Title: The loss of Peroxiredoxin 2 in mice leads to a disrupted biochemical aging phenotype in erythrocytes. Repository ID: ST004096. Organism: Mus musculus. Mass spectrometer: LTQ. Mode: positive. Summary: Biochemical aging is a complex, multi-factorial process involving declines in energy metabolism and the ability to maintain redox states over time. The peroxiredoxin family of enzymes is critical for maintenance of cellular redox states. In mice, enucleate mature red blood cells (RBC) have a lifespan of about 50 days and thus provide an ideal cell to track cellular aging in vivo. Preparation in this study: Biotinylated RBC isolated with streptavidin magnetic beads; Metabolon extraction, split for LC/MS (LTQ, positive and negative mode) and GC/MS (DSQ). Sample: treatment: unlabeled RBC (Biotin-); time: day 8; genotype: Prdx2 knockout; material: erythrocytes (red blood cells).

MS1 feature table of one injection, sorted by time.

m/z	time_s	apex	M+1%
408.8	248	1.6e4	-
146.1	248	1.7e4	-
369.3	248	1.2e4	-
270.0	249	2.8e4	-
414.2	249	1.2e4	-
410.9	249	4.5e4	-
160.2	249	2.5e4	-
811.0	249	2.2e4	-
409.8	249	1.8e4	-
420.2	249	1.6e4	-
613.1	249	1.2e4	-
368.3	249	1.2e4	-
411.7	250	3.3e4	-
363.1	250	1.6e4	-
326.3	250	1.3e4	-
343.8	250	1.1e4	-
335.2	250	1.7e4	-
323.0	251	1.9e4	-
296.0	251	1.6e4	-
194.2	251	6.9e4	-
218.1	251	5.0e4	-
405.5	251	4.4e4	-
255.0	251	4.1e4	-
226.1	251	2.7e4	-
605.7	251	2.3e4	24
604.6	251	1.6e4	-
435.1	251	1.5e4	-
643.4	251	1.4e4	43
305.2	251	1.4e4	-
317.1	251	1.3e4	-
411.2	251	3.9e4	43
253.2	251	2.6e4	-
331.1	251	2.2e4	-
406.5	251	2.1e4	-
392.1	251	1.8e4	-
436.2	251	1.2e4	-
315.2	252	3.1e4	-
139.1	252	2.1e4	-
316.2	252	1.5e4	-
337.1	252	1.3e4	-
242.1	252	2.5e4	-
132.2	252	1.9e4	-
390.1	252	1.8e4	-
328.1	252	1.4e4	-
409.2	253	1.4e4	-
665.5	253	1.4e4	-
445.2	254	1.3e4	-
671.0	254	5.6e4	-
593.0	254	4.1e4	49
372.6	254	3.4e4	27
346.1	254	1.8e4	-
671.5	254	6.6e4	54
372.9	254	2.4e4	39
455.1	254	2.3e4	-
464.3	254	2.2e4	-
650.2	254	1.4e4	39
469.3	254	1.3e4	-
367.2	254	1.2e4	-
451.3	254	1.2e4	-
490.3	254	1.2e4	-
416.6	254	1.2e4	-
450.3	255	1.5e4	-
322.2	255	1.2e4	-
317.1	256	1.3e4	-
946.2	256	1.3e4	-
127.2	256	4.4e4	-
355.1	256	3.7e4	-
478.9	256	2.5e4	-
412.5	256	2.0e4	-
631.8	256	1.4e4	-
398.2	257	1.1e4	-
333.2	257	1.1e4	-
226.1	257	3.0e4	-
390.1	257	2.0e4	-
408.4	257	1.4e4	-
372.2	257	1.2e4	-
810.9	258	2.4e4	-
493.9	258	1.5e4	-
521.1	258	1.2e4	-
664.1	258	1.2e4	43
177.0	258	4.8e4	-
315.2	258	4.0e4	-
411.7	258	3.7e4	-
330.1	258	2.6e4	-
294.1	258	1.5e4	-
300.1	258	1.7e4	-
237.1	258	1.6e4	-
302.2	259	8.8e4	20
508.5	259	2.9e4	-
509.4	259	1.6e4	-
810.3	259	1.1e4	-
390.4	259	1.8e4	-
291.2	259	1.5e4	-
411.4	260	5.3e4	-
410.2	260	2.4e4	-
427.2	260	1.6e4	-
523.1	260	2.8e4	28
425.6	261	1.4e4	-
445.3	261	1.5e4	-
538.3	261	1.4e4	-
813.1	261	1.2e4	-
448.2	261	2.8e4	-
537.6	261	2.4e4	-
362.0	261	1.9e4	-
542.4	261	1.4e4	43
411.9	262	3.2e4	-
343.2	262	1.2e4	-
329.4	262	3.0e4	-
530.2	262	1.8e4	30
553.9	262	1.2e4	-
147.1	263	4.4e4	-
131.2	263	2.1e4	-
117.1	263	1.6e4	-
394.4	263	8.6e4	-
411.1	263	4.1e4	-
552.3	263	1.5e4	-
441.3	263	1.2e4	-
375.2	263	1.2e4	-
273.1	263	2.6e4	-
604.2	263	1.3e4	-
567.2	264	2.7e4	25
248.1	264	1.9e4	-
274.1	264	1.6e4	-
409.4	264	1.8e4	-
571.8	264	1.2e4	-
618.2	265	2.2e4	32
382.1	265	3.6e4	-
338.1	265	2.8e4	-
387.2	265	2.7e4	-
582.0	265	2.4e4	-
388.3	265	1.3e4	-
407.3	265	1.2e4	-
342.3	265	1.2e4	-
596.9	266	2.2e4	44
281.1	266	2.2e4	-
383.2	266	1.8e4	-
346.0	266	1.5e4	-
596.4	266	2.4e4	-
311.1	266	1.3e4	-
321.2	266	1.3e4	-
231.0	266	6.1e4	-
328.1	266	1.7e4	-
611.1	267	2.4e4	-
456.2	267	1.2e4	-
174.2	267	5.6e4	-
409.0	267	2.1e4	-
504.0	267	1.7e4	-
407.8	267	1.5e4	-
426.1	268	7.0e4	27
431.3	268	3.4e4	-
410.4	268	2.5e4	-
626.2	268	1.3e4	-
350.2	268	1.1e4	-
347.1	268	3.5e4	-
352.2	268	1.6e4	-
810.2	268	1.1e4	-
115.1	269	2.2e4	-
348.1	269	2.0e4	-
264.0	269	1.7e4	-
620.2	269	1.4e4	-
353.2	269	1.3e4	-
220.0	269	4.2e4	-
193.1	269	2.3e4	-
640.4	269	1.8e4	-
484.9	269	1.2e4	-
486.3	269	1.2e4	-
407.2	269	1.1e4	-
192.1	269	3.8e4	-
225.1	269	2.5e4	-
410.0	270	2.6e4	-
496.0	270	1.2e4	-
157.1	270	4.6e4	-
230.1	270	3.3e4	-
408.4	270	1.8e4	-
252.1	270	1.7e4	-
441.3	270	1.4e4	-
812.1	271	3.0e4	-
329.2	271	2.8e4	-
506.9	271	1.7e4	-
476.3	271	1.7e4	-
670.0	271	1.1e4	-
505.1	271	1.3e4	-
319.2	271	1.2e4	-
412.5	271	1.1e4	-
470.2	272	5.3e4	27
475.2	272	3.0e4	-
290.1	272	2.2e4	-
393.3	272	1.6e4	-
453.2	272	1.5e4	-
399.2	272	4.1e4	35
270.1	272	3.8e4	-
116.2	272	1.9e4	-
519.2	272	1.9e4	-
291.1	272	1.5e4	-
377.0	272	1.5e4	-
148.3	272	3.6e4	-
214.1	272	3.5e4	-
524.1	272	1.7e4	-
236.0	273	3.4e4	-
410.2	273	2.8e4	-
